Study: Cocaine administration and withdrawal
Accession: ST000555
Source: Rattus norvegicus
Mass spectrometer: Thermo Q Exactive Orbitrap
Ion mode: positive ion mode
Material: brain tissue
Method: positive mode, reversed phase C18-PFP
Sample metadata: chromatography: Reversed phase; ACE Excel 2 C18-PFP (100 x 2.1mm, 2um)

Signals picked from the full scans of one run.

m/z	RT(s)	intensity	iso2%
381.1	154	4.2e4	-
652.0	154	4.0e4	-
637.0	154	4.0e4	-
662.6	154	3.7e4	-
646.5	154	3.6e4	-
582.3	154	3.4e4	-
661.4	154	3.4e4	-
689.0	154	3.3e4	-
446.0	154	1.4e5	-
361.1	154	1.3e5	-
365.1	154	1.1e5	-
440.2	154	7.2e4	-
362.2	154	6.9e4	-
453.6	154	6.0e4	-
348.2	154	5.7e4	-
452.8	154	5.5e4	-
649.3	154	5.4e4	-
451.9	154	5.2e4	-
366.0	154	4.9e4	-
637.5	154	4.7e4	-
334.2	154	4.4e4	-
556.8	154	4.3e4	-
630.3	154	3.9e4	-
534.4	154	3.9e4	-
538.9	154	3.7e4	-
442.3	154	3.6e4	-
593.7	154	3.5e4	-
486.0	154	3.3e4	-
499.0	154	3.2e4	-
724.0	154	1.3e5	-
151.2	154	1.0e5	-
724.7	154	1.0e5	-
418.1	154	9.5e4	-
335.0	154	8.4e4	-
557.6	154	7.8e4	-
357.0	154	6.8e4	-
450.9	154	6.4e4	-
556.2	154	5.5e4	-
190.2	154	4.7e4	-
389.3	154	4.7e4	-
286.0	154	4.1e4	-
501.5	154	3.9e4	-
587.2	154	3.6e4	-
631.2	154	3.0e4	-
573.9	155	1.5e5	-
167.3	155	1.3e5	-
375.0	155	9.4e4	-
572.7	155	9.0e4	-
596.6	155	5.2e4	-
768.0	155	4.9e4	-
546.2	155	4.8e4	-
568.2	155	4.6e4	-
582.8	155	4.5e4	-
697.0	155	3.9e4	-
543.8	155	3.9e4	-
618.6	155	3.6e4	-
265.1	155	3.1e4	-
591.1	155	1.3e5	-
590.0	155	8.3e4	-
728.2	155	5.2e4	-
601.9	155	5.1e4	-
657.3	155	4.0e4	-
588.9	155	3.7e4	-
796.3	155	3.4e4	-
667.7	156	1.2e5	-
607.0	156	1.1e5	-
390.2	156	1.1e5	-
614.6	156	7.8e4	-
110.2	156	7.7e4	-
634.3	156	7.1e4	-
315.9	156	7.0e4	-
817.5	156	6.7e4	-
444.8	156	6.7e4	-
413.2	156	4.7e4	-
598.4	156	4.6e4	-
721.2	156	4.4e4	-
576.1	156	4.0e4	-
615.9	156	3.8e4	-
575.3	156	3.7e4	-
274.0	156	3.6e4	-
756.7	156	3.6e4	-
245.0	156	3.3e4	-
617.6	156	3.0e4	-
605.9	156	1.6e5	-
592.1	156	1.5e5	-
653.0	156	8.8e4	-
577.0	156	7.9e4	23
367.2	156	7.9e4	-
302.0	156	7.3e4	-
444.0	156	7.0e4	-
603.1	156	6.6e4	-
384.2	156	6.0e4	-
541.3	156	5.1e4	-
206.2	156	4.7e4	-
664.0	156	4.3e4	-
669.9	156	4.1e4	-
616.7	156	4.1e4	-
291.3	156	3.9e4	-
386.9	156	3.6e4	-
604.9	156	3.4e4	-
